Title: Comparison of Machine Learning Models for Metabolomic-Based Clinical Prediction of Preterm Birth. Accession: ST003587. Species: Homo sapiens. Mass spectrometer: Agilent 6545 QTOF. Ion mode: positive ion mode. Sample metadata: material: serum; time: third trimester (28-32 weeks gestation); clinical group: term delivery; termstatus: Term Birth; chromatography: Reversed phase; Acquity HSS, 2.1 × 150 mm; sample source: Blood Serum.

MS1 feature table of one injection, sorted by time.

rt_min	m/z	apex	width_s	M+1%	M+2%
9.96	421.745	6.1e2	3	46	-
9.96	177.081	6.0e2	3	-	-
9.96	408.122	5.5e2	4	-	-
9.96	165.075	5.3e2	4	-	-
9.96	321.239	5.1e2	38	-	-
9.96	249.184	1.8e3	5	-	-
9.96	328.179	1.7e3	3	42	-
9.96	203.107	5.7e2	4	-	-
9.96	350.168	5.5e2	2	-	-
9.96	639.385	4.8e2	3	-	-
9.97	161.096	2.6e3	4	-	-
9.97	332.221	1.7e3	4	22	-
9.97	489.339	1.7e3	8	-	-
9.97	449.148	1.5e3	4	25	-
9.97	670.314	7.7e2	3	47	-
9.97	221.117	5.5e2	4	-	-
9.97	269.138	5.4e2	4	-	-
9.97	297.240	5.1e2	4	-	-
9.97	253.143	4.2e2	6	-	-
9.98	215.107	2.2e3	4	25	-
9.98	206.102	2.1e3	5	29	-
9.98	370.258	1.0e3	4	-	-
9.98	359.218	5.0e2	4	-	-
9.98	546.354	4.7e2	5	-	-
9.98	100.956	4.1e2	48	-	-
9.98	319.186	4.0e2	4	-	-
9.99	629.396	6.8e2	12	-	-
9.99	209.117	4.6e2	3	-	-
9.99	437.213	4.1e2	3	-	-
10.00	107.966	4.4e2	20	-	-
10.00	333.202	4.1e2	10	-	-
10.01	490.311	2.6e3	13	19	-
10.01	539.318	1.7e3	5	26	-
10.02	487.833	1.5e3	11	44	-
10.02	629.898	5.5e2	11	-	-
10.03	476.274	1.5e3	3	25	-
10.04	490.812	1.4e3	11	-	-
10.04	674.503	5.8e2	10	-	-
10.04	604.905	5.4e2	13	-	-
10.05	246.623	6.2e2	5	-	-
10.05	327.192	1.5e3	5	-	-
10.05	680.462	7.8e2	10	-	-
10.06	269.208	6.2e2	14	-	-
10.06	261.183	5.4e2	10	-	-
10.06	429.143	6.0e2	4	-	-
10.07	679.459	2.5e3	9	-	-
10.07	465.819	1.3e3	12	-	-
10.08	339.192	4.0e2	9	-	-
10.08	607.383	1.1e3	11	56	-
10.08	202.591	4.7e2	2	-	-
10.09	468.297	2.8e3	11	45	-
10.11	466.321	6.3e2	13	-	-
10.12	140.068	1.5e3	5	-	-
10.12	467.261	1.2e3	7	-	-
10.13	515.312	1.3e3	4	43	-
10.13	297.146	1.2e3	6	-	-
10.13	104.107	2.0e3	5	-	-
10.13	580.290	7.8e2	6	-	-
10.13	603.298	6.5e2	4	-	-
10.13	365.192	5.6e2	8	-	-
10.13	597.280	4.5e2	4	-	-
10.13	276.633	4.3e2	4	-	-
10.14	586.307	8.2e2	5	-	-
10.14	295.643	6.0e2	5	-	-
10.14	585.872	7.4e2	14	-	-
10.14	582.893	5.5e2	15	-	-
10.15	267.172	2.5e3	3	12	-
10.15	568.336	1.5e3	4	31	-
10.15	98.984	1.0e3	4	-	-
10.15	312.229	5.7e2	4	-	-
10.15	298.144	5.5e2	6	-	-
10.15	445.312	4.8e2	7	-	-
10.15	595.256	4.5e2	5	-	-
10.15	297.647	4.3e2	7	-	-
10.15	292.654	7.7e2	5	33	-
10.16	329.207	5.3e2	11	-	-
10.16	296.146	4.9e2	7	-	-
10.17	250.178	5.0e2	38	-	-
10.17	583.395	4.4e2	13	-	-
10.18	585.371	1.3e3	13	-	-
10.19	869.578	4.9e2	13	-	-
10.20	635.432	2.2e3	10	28	-
10.20	630.477	5.1e2	11	-	-
10.20	443.807	1.1e3	11	53	-
10.20	586.373	4.3e2	7	-	-
10.21	446.285	2.9e3	11	46	-
10.21	369.098	6.1e2	3	-	-
10.22	371.096	4.2e2	4	-	-
10.23	343.223	2.6e3	4	23	-
10.24	560.880	9.0e2	12	-	-
10.24	522.354	1.3e3	5	-	-
10.24	544.336	4.8e2	6	-	-
10.25	563.358	1.6e3	12	22	-
10.25	319.223	1.5e3	6	21	-
10.25	447.287	4.4e2	14	-	-
10.25	280.654	4.0e2	5	-	-
10.25	140.952	4.8e2	42	-	-
10.25	561.382	4.7e2	12	-	-
10.26	563.859	9.4e2	12	-	-
10.27	287.197	6.0e2	4	-	-
10.27	345.167	5.9e2	4	-	-
10.28	243.136	4.9e2	11	-	-
10.29	91.505	2.6e3	233	-	-
10.29	541.846	1.1e3	13	-	-
10.29	92.503	4.3e2	10	-	-
10.29	825.552	8.1e2	10	-	-
10.30	204.139	1.2e3	4	-	-
10.30	421.793	1.0e3	10	-	-
10.31	538.866	9.6e2	12	-	-
10.32	424.271	2.4e3	12	54	-
10.33	541.344	2.0e3	12	23	-
10.33	422.295	4.2e2	11	-	-
10.33	480.307	1.1e3	4	26	-
10.33	586.451	4.3e2	9	-	-
10.35	198.601	7.9e2	3	-	-
10.35	178.089	2.7e3	4	20	-
10.35	658.417	4.9e2	14	-	-
10.36	591.406	1.7e3	8	28	-
10.36	539.368	6.1e2	12	-	-
10.36	399.175	1.2e3	3	-	-
10.36	195.095	6.9e2	4	-	-
10.36	393.157	6.6e2	4	-	-
10.36	157.576	6.5e2	3	-	-
10.37	409.265	8.4e2	9	45	-
10.37	347.182	6.8e2	4	-	-
10.37	354.263	5.1e2	5	-	-
10.37	224.093	6.2e2	4	-	-
10.37	312.362	4.9e2	26	-	-
10.38	333.146	9.6e2	3	-	-
10.38	795.542	7.3e2	8	-	-
10.40	531.352	2.1e3	3	30	19
10.40	548.378	1.3e3	4	-	-
10.40	519.833	1.2e3	14	-	-
10.40	249.184	1.0e3	4	-	-
10.40	285.153	1.5e3	4	37	-
10.40	513.340	7.5e2	4	-	-
10.40	569.299	6.1e2	3	-	-
10.41	575.315	4.3e2	2	-	-
10.41	263.198	2.3e3	5	16	-
10.41	365.135	8.4e2	4	-	-
10.41	489.338	6.5e2	4	-	-
10.41	636.404	6.5e2	12	-	-
10.41	520.334	5.2e2	10	-	-
10.41	549.381	4.1e2	3	-	-
10.42	517.355	6.3e2	11	-	-
10.42	633.926	4.2e2	10	-	-
10.42	341.208	8.1e2	6	-	-
10.43	402.258	1.7e3	11	-	-
10.43	445.313	1.2e3	4	27	-
10.43	781.526	1.2e3	11	45	-
10.43	636.906	4.5e2	13	-	-
10.43	247.227	4.2e2	3	-	-
10.44	401.286	2.9e3	4	18	-
10.45	519.331	2.4e3	13	-	-
10.45	516.854	1.0e3	13	-	-
10.46	402.759	7.7e2	12	-	-
10.46	508.338	4.5e2	8	-	-
10.47	280.654	2.1e3	6	31	-
10.47	289.641	4.9e2	6	-	-
10.49	299.161	1.8e3	3	-	-
10.49	249.125	7.8e2	3	-	-
10.49	504.351	6.4e2	3	-	-
10.49	298.346	4.7e2	25	-	-
10.50	476.320	1.3e3	3	-	-
10.50	459.294	9.9e2	4	33	-
10.50	322.237	8.6e2	3	-	-
10.51	494.840	1.1e3	13	62	-
10.53	497.318	2.7e3	12	49	-
10.53	611.913	4.8e2	14	-	-
10.54	737.500	1.6e3	10	34	-
10.54	547.380	9.1e2	8	-	-
10.56	614.391	8.6e2	13	72	-
10.57	321.239	5.5e2	5	-	-
10.57	498.321	4.2e2	11	-	-
10.58	380.245	4.8e2	9	-	-
10.58	397.197	4.7e2	9	-	-
10.59	473.329	6.5e2	16	-	-
10.59	92.503	4.4e2	18	-	-
10.60	69.994	2.1e3	235	-	-
10.60	592.880	7.0e2	15	-	-
10.61	589.901	5.7e2	12	74	-
10.61	140.952	4.1e2	13	-	-
10.61	331.187	4.0e2	3	-	-
10.62	475.305	2.2e3	12	-	-
10.62	317.208	5.9e2	4	-	-
10.62	449.287	4.1e2	2	-	-
10.62	592.379	1.1e3	13	29	-
10.62	289.214	4.1e2	11	-	-
10.63	366.138	1.1e3	8	-	-
10.63	361.234	4.5e2	5	-	-
10.63	401.265	4.0e2	5	-	-
10.64	475.807	1.1e3	13	-	-
10.64	399.198	9.0e2	4	-	-
10.64	259.064	4.3e2	3	-	-
10.64	236.164	1.0e3	3	-	-
10.64	472.827	1.0e3	13	-	-
10.64	161.096	8.2e2	4	-	-
10.64	179.082	6.7e2	5	-	-
10.64	299.161	6.6e2	5	-	-
10.65	262.144	2.5e3	3	16	-
